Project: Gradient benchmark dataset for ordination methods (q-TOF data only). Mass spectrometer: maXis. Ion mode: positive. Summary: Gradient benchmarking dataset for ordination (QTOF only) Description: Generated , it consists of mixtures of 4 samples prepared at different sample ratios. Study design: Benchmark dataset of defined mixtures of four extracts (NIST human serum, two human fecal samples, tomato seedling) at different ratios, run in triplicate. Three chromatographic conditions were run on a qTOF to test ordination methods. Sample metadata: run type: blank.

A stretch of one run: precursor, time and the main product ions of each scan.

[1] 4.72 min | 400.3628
115.9618:1000, 117.9584:357, 133.9704:419, 148.9561:173, 168.0057:202, 187.9460:189, 204.9758:230, 212.9191:332, 229.9184:300, 246.9274:209
247.9333:412, 251.0878:180, 269.9373:214, 321.2091:280, 331.9568:273, 339.1812:221, 355.9522:234, 371.9631:214

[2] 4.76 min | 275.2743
88.0760:103, 106.0850:313, 145.1083:84, 160.9070:82, 173.1333:78, 183.9089:82, 203.9402:107, 212.2376:173, 230.2440:202, 256.2640:1000
275.2751:859

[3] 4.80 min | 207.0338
94.9466:162, 108.0513:256, 119.9991:181, 133.0026:160, 151.0144:185, 169.0419:212, 191.0004:1000, 192.0094:306, 192.9929:266, 194.9953:314
196.9791:204, 197.0174:243, 197.9781:208, 203.9294:162

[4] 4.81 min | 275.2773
88.0769:166, 102.0903:120, 103.0894:21, 106.0868:320, 185.9296:21, 212.2344:89, 230.2482:135, 231.2463:46, 256.2639:1000, 257.2655:101
258.2693:24, 272.2625:28, 275.2772:631

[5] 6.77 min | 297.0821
207.0340:89, 209.0138:50, 225.0450:442, 226.0450:60, 227.0172:89, 229.0000:96, 248.9898:248, 265.0211:294, 266.0207:63, 266.9386:38
266.9987:894, 268.0028:262, 268.9931:100, 281.0501:347, 282.0583:106, 283.0294:1000, 284.0320:349, 285.0202:69

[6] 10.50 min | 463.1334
167.0576:59, 184.9542:55, 207.0335:165, 208.0303:47, 223.0641:475, 224.0648:81, 225.0421:916, 226.0450:145, 227.0410:102, 267.0016:112
281.0505:228, 282.0523:106, 283.0331:128, 285.0093:168, 299.0612:1000, 300.0634:246, 301.0591:98, 355.0734:57

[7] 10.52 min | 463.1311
149.0437:55, 167.0534:52, 207.0317:147, 208.0324:44, 223.0637:529, 224.0642:90, 225.0424:1000, 226.0442:219, 227.0414:104, 266.9987:77
281.0510:303, 282.0509:79, 283.0330:99, 285.0096:158, 299.0613:963, 300.0623:251, 301.0589:114, 355.0692:60

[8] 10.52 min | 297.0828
116.1091:81, 191.0006:61, 209.0122:90, 225.0410:423, 227.0221:130, 229.0076:68, 248.9919:153, 256.2616:122, 265.0213:284, 266.0179:124
266.9980:771, 267.9961:237, 268.9965:90, 281.0508:178, 282.0552:102, 283.0317:1000, 284.0307:182, 285.0316:81

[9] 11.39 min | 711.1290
121.0926:53, 175.0188:54, 184.0732:79, 343.0006:58, 360.0389:56, 526.3297:48, 711.1257:1000

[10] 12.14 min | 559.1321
184.0774:42, 209.0146:27, 211.0897:32, 223.0638:60, 224.0681:31, 225.0422:93, 227.0291:27, 286.0088:43, 287.0092:64, 299.0558:38
300.0682:36, 306.0163:24, 356.0624:25, 357.0673:70, 358.0707:33, 359.0729:35, 540.0055:30, 559.1330:1000

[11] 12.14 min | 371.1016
149.0450:148, 167.0493:86, 169.0379:96, 180.9563:97, 267.0007:582, 268.0026:153, 268.9761:348, 281.0513:256, 283.0234:105, 284.9369:86
285.0108:1000, 286.0101:316, 286.9989:119, 299.0647:422, 300.0594:85, 301.0575:99, 303.0248:83, 355.0656:101

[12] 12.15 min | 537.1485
167.0555:79, 207.0356:107, 223.0627:538, 225.0429:680, 226.0427:104, 227.0394:81, 266.9962:206, 268.0016:103, 281.0509:123, 285.0092:1000
286.0117:306, 287.0103:143, 299.0602:706, 300.0582:207, 355.0685:906, 356.0722:313, 357.0675:205, 371.1028:85

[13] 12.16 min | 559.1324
223.0653:47, 224.0669:34, 225.0433:51, 226.0463:31, 227.0391:35, 268.9982:18, 283.0492:18, 285.0072:29, 287.0054:32, 299.0611:41
300.0650:36, 301.0593:58, 302.0607:26, 355.0718:22, 356.0685:36, 357.0670:73, 358.0658:34, 559.1299:1000

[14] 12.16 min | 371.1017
149.0435:69, 167.0555:117, 225.0419:84, 266.9992:381, 267.9986:130, 268.9781:329, 269.9764:59, 270.9722:37, 281.0480:118, 283.0298:136
285.0085:1000, 286.0115:275, 287.0078:173, 299.0620:365, 300.0626:99, 301.0594:61, 303.0162:49, 355.0674:55

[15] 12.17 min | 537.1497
207.0320:141, 223.0632:533, 224.0646:109, 225.0430:726, 226.0431:190, 266.9987:334, 268.0000:70, 281.0507:174, 285.0094:1000, 286.0086:245
287.0078:193, 299.0603:667, 300.0631:205, 301.0602:104, 355.0704:906, 356.0710:314, 357.0677:174, 371.1051:99

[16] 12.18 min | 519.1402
147.0666:132, 149.0443:246, 167.0559:373, 225.0427:180, 239.0940:110, 281.0505:305, 282.0520:142, 283.0284:83, 284.0334:77, 299.0616:1000
300.0598:255, 301.0631:127, 326.9678:126, 344.9784:299, 345.9760:107, 346.9761:74, 359.0217:71, 415.0384:82

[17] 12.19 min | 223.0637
96.9323:157, 116.9263:121, 131.9535:169, 132.9574:278, 155.9737:543, 164.9604:137, 169.0376:160, 169.9587:156, 177.9606:119, 191.0012:480
191.9980:135, 192.9987:115, 199.9039:112, 207.0285:617, 208.0279:233, 209.0111:1000, 214.9816:208

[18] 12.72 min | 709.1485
86.0960:61, 184.0509:64, 184.0745:271, 186.0733:73, 225.0627:60, 227.0397:72, 251.1272:46, 287.0059:58, 299.0707:44, 333.8590:49
357.0644:108, 361.0262:65, 535.5422:46, 597.4963:55, 707.1837:51, 709.1504:1000

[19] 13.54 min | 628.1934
207.0306:100, 223.0631:600, 225.0456:276, 266.9988:128, 281.0496:115, 285.0082:425, 286.0085:121, 287.0086:77, 297.0825:81, 299.0593:430
300.0656:96, 341.0163:96, 355.0701:1000, 356.0694:367, 357.0700:178, 359.0269:296, 371.0990:121, 429.0853:75

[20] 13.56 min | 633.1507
223.0626:65, 225.0435:51, 227.0403:28, 266.9990:29, 283.0488:24, 285.0074:33, 286.0107:40, 287.0056:49, 299.0610:42, 300.0635:34
301.0589:62, 355.0695:42, 356.0696:52, 357.0673:96, 358.0646:44, 359.0638:28, 361.0237:25, 633.1503:1000

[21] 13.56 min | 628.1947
167.0558:91, 223.0636:525, 224.0653:110, 225.0435:345, 266.9997:142, 281.0498:153, 285.0092:483, 286.0113:124, 299.0612:519, 300.0629:139
301.0596:80, 341.0188:90, 355.0699:1000, 356.0706:313, 357.0664:161, 359.0276:260, 360.0279:86, 371.1020:134

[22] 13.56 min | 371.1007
149.0465:107, 167.0532:86, 225.0403:80, 250.9660:70, 265.0203:67, 267.0001:468, 267.9984:134, 268.9778:232, 269.9789:120, 281.0496:118
283.0291:121, 284.0268:76, 285.0085:1000, 286.0114:187, 287.0105:135, 299.0597:261, 300.0603:85, 303.0204:62

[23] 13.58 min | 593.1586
149.0427:147, 167.0545:268, 221.0822:157, 239.0950:524, 266.9974:329, 281.0498:179, 283.0356:106, 285.0092:1000, 286.0116:227, 287.0077:121
299.0616:439, 300.0653:228, 344.9734:126, 355.0683:903, 356.0715:311, 357.0685:231, 400.9864:108, 418.9944:207

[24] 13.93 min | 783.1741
146.9805:42, 184.0725:1000, 185.0755:42, 598.4890:20, 780.5525:23, 783.1661:149

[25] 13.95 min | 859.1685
191.1035:28, 299.0677:28, 359.0432:46, 418.0000:32, 443.1096:28, 859.1633:1000

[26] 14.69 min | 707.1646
124.9999:121, 134.9855:96, 184.0740:532, 185.0802:85, 223.0668:125, 287.0119:80, 301.0605:75, 355.0721:77, 356.0822:98, 357.0731:120
360.0299:108, 372.0969:74, 447.1168:84, 495.2701:72, 551.2890:78, 551.3346:110, 607.3778:75, 707.1684:1000

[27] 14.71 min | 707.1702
184.0739:117, 223.0634:71, 225.0568:47, 285.0096:33, 299.0604:57, 300.0681:31, 301.0632:58, 355.0705:120, 356.0731:38, 357.0651:112
358.0667:72, 359.0297:35, 360.0243:39, 361.0259:52, 373.0970:29, 431.0870:42, 495.2636:29, 707.1678:1000

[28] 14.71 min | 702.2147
184.0745:84, 223.0636:363, 224.0643:99, 225.0433:205, 281.0513:126, 285.0106:326, 286.0111:96, 297.0844:76, 299.0613:438, 300.0627:106
341.0157:128, 355.0697:1000, 356.0707:355, 357.0662:154, 359.0291:447, 360.0271:102, 371.1017:147, 429.0879:162

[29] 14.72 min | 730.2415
117.0943:109, 137.0980:51, 149.0203:51, 153.0945:55, 184.0744:1000, 195.0027:74, 285.0110:57, 299.0571:87, 300.0636:59, 341.0223:88
355.0548:80, 356.0724:93, 467.0975:122, 545.8690:59, 685.4257:130, 686.3518:58, 686.4401:304, 687.4361:185

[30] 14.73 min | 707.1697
223.0630:49, 224.0642:20, 225.0491:23, 285.0082:32, 287.0079:22, 299.0617:37, 300.0623:27, 301.0606:43, 355.0697:59, 356.0697:55
357.0671:93, 358.0674:31, 359.0293:28, 360.0291:25, 361.0254:35, 373.0963:16, 431.0854:23, 707.1690:1000

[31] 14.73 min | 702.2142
149.0453:91, 223.0633:456, 225.0434:250, 267.0000:109, 281.0511:141, 285.0098:344, 286.0114:89, 297.0816:83, 299.0613:534, 300.0616:133
341.0182:127, 355.0696:1000, 356.0697:292, 357.0685:160, 359.0282:460, 360.0287:127, 371.1001:175, 429.0880:180

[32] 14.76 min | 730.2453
86.0984:72, 117.0811:62, 149.0437:98, 167.0620:73, 175.1374:65, 184.0732:1000, 225.0394:69, 285.0334:89, 355.0759:121, 359.0242:80
429.0860:60, 467.0905:74, 541.1183:114, 544.1483:63, 685.4285:111, 686.4418:305, 687.4458:146, 688.4488:78

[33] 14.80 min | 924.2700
167.0554:161, 223.0658:280, 281.0489:180, 285.0092:165, 297.0804:176, 299.0620:349, 300.0637:156, 355.0692:1000, 356.0702:324, 357.0669:281
359.0282:466, 360.0291:199, 371.1020:398, 415.0405:164, 429.0900:362, 430.0934:195, 431.0811:164, 922.0178:397

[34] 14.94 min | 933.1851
158.1227:57, 221.1190:81, 305.9757:89, 323.1457:55, 415.0395:81, 459.2137:52, 599.5034:220, 879.7442:150, 880.7440:71, 929.2239:134
930.2166:223, 931.2235:514, 933.1834:1000

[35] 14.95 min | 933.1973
149.0871:40, 219.8852:40, 269.0125:39, 288.0028:61, 359.0450:42, 370.2291:54, 417.0362:42, 448.3020:42, 599.4963:126, 600.5050:88
601.5257:45, 602.5148:43, 879.7353:108, 929.2288:90, 930.2139:215, 931.2286:396, 933.1902:1000

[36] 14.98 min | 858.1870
80.9406:40, 109.1041:36, 117.0916:40, 223.0625:62, 299.0687:54, 355.0749:91, 361.0280:38, 373.0957:37, 388.1684:40, 858.1898:1000

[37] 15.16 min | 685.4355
552.3186:6, 685.4349:1000

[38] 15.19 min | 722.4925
439.2066:79, 440.2049:28, 495.2646:305, 496.2703:106, 551.3301:366, 552.3350:120, 553.3336:25, 607.3881:210, 608.3919:75, 663.4527:98
664.4492:34, 685.4363:1000

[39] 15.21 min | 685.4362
685.4350:1000

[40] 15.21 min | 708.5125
184.0726:67, 383.1405:41, 439.1440:21, 439.2036:224, 440.2091:24, 495.2667:696, 496.2692:249, 497.2748:58, 551.3275:1000, 552.3321:264
553.3388:72, 599.5038:43, 607.3888:629, 608.3904:342, 609.3994:64, 663.4516:380, 664.4576:206, 665.4414:45

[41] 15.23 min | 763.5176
101.0723:350, 102.1274:97, 140.0455:38, 184.0731:1000, 185.0777:229, 186.0784:84, 439.2045:56, 495.2699:60, 552.3344:52, 647.4177:74
663.4397:52, 664.3183:45

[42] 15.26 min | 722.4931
439.2034:114, 440.2092:26, 495.2656:562, 496.2702:146, 497.2717:27, 551.3284:522, 552.3318:195, 553.3348:39, 607.3903:476, 608.3950:146
609.3971:33, 663.4517:191, 664.4548:103, 665.4601:21, 685.4351:1000, 686.4456:22

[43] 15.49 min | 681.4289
383.1336:81, 439.2040:229, 481.2106:110, 495.2648:1000, 496.2710:327, 513.2405:213, 514.2404:66, 535.2985:57, 537.2745:68, 551.3279:692
552.3316:257, 553.3358:137, 569.3036:143, 607.3897:593, 608.3974:151, 625.3625:66, 663.4502:279, 664.4605:133

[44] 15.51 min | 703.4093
184.0722:62, 228.1486:96, 483.2277:59, 497.2812:161, 498.2797:57, 551.3317:54, 631.3160:70, 645.3676:225, 646.3641:111, 647.3564:59
660.3499:53, 671.3821:1000, 672.3874:354, 673.4017:95, 685.4015:98, 689.3852:90, 701.4373:84, 703.4109:650

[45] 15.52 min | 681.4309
439.2057:231, 481.2148:232, 495.2643:1000, 496.2689:288, 513.2383:453, 514.2408:198, 535.2946:115, 537.2737:262, 551.3293:784, 552.3292:337
569.3041:415, 570.3068:165, 591.3585:112, 593.3409:131, 607.3914:581, 608.3944:182, 625.3643:189, 663.4532:218

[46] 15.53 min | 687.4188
685.4348:1000

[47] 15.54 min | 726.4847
495.2665:22, 552.3280:23, 685.4345:1000, 686.4382:448, 687.4444:107

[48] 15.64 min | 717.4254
228.1443:59, 402.2874:207, 403.2932:60, 416.3065:100, 481.2459:94, 482.2544:54, 497.2770:179, 498.2868:73, 514.2384:54, 669.4069:964
670.4113:508, 671.4102:150, 687.4104:170, 688.4091:85, 702.4022:1000, 703.4047:401, 704.4009:131, 717.4261:156

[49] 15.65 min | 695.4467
148.9974:48, 415.2406:56, 423.1649:112, 424.1878:65, 453.1776:70, 479.2390:266, 480.2386:125, 509.2426:182, 535.2961:1000, 536.3011:375
537.3088:142, 565.3005:77, 591.3627:867, 592.3625:344, 593.3688:65, 647.4233:454, 648.4202:249, 649.4338:103

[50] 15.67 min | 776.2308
223.0605:322, 224.0602:141, 281.0504:141, 285.0078:123, 297.0850:166, 299.0611:341, 300.0670:166, 301.0594:132, 341.0190:152, 355.0680:1000
356.0712:218, 357.0650:108, 359.0282:316, 371.1000:207, 372.1112:133, 429.0868:210, 670.4141:138, 702.3973:153

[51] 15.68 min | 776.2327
167.0570:101, 223.0632:316, 225.0415:98, 281.0495:117, 285.0103:246, 297.0826:91, 299.0621:479, 300.0621:109, 341.0184:119, 355.0701:1000
356.0726:293, 357.0673:155, 359.0290:379, 360.0320:87, 371.1001:245, 372.1015:89, 429.0893:194, 430.0891:98

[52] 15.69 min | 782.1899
184.0739:161, 223.0660:47, 225.0537:39, 285.0114:35, 299.0634:79, 300.0645:54, 301.0621:35, 355.0680:107, 356.0707:122, 357.0660:158
358.0652:76, 359.0402:47, 361.0242:55, 373.1001:48, 374.1012:39, 431.0834:42, 432.0928:35, 782.1879:1000

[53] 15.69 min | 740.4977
149.0451:207, 167.0580:198, 221.0844:105, 225.0430:217, 239.0934:321, 240.0945:115, 281.0482:292, 299.0603:1000, 300.0638:204, 341.0123:190
344.9768:119, 355.0671:186, 359.0276:478, 360.0276:193, 415.0386:254, 535.2932:108, 591.3645:184, 647.4179:213

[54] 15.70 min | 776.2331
149.0441:77, 223.0637:310, 225.0429:145, 281.0506:148, 285.0092:270, 297.0831:76, 299.0619:468, 300.0619:127, 341.0175:127, 355.0692:1000
356.0703:315, 357.0690:157, 359.0278:389, 360.0277:112, 371.1010:245, 372.1015:80, 429.0893:181, 430.0876:74

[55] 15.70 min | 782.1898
184.0722:56, 223.0649:62, 225.0618:46, 285.0120:43, 299.0629:53, 300.0640:47, 301.0583:45, 355.0699:100, 356.0724:134, 357.0674:163
358.0673:101, 359.0321:40, 359.0627:60, 361.0236:72, 362.0254:39, 373.0976:44, 431.0851:43, 782.1877:1000

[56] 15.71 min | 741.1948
149.0450:176, 167.0549:319, 221.0841:127, 225.0434:227, 239.0948:234, 281.0517:286, 285.0098:123, 299.0612:1000, 300.0611:281, 301.0591:114
341.0168:189, 344.9778:204, 355.0699:150, 359.0277:464, 360.0320:138, 415.0365:213, 416.0353:84, 429.0890:115

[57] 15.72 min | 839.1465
781.0396:30, 781.1887:1000, 781.9215:21, 782.1908:539, 783.1934:401, 784.1910:129, 785.1857:49

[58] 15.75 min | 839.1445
123.0421:58, 173.0785:68, 204.9937:66, 349.1968:59, 355.0706:97, 355.1217:56, 455.2310:55, 781.1873:1000, 782.1920:596, 783.1884:399
784.1999:180, 785.1824:60, 835.4124:64

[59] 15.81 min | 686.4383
573.5016:13, 686.4377:1000

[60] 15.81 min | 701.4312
138.1031:22, 145.0996:20, 184.0739:23, 475.3441:27, 630.9228:20, 671.3804:51, 672.3821:22, 699.5363:24, 701.4299:1000
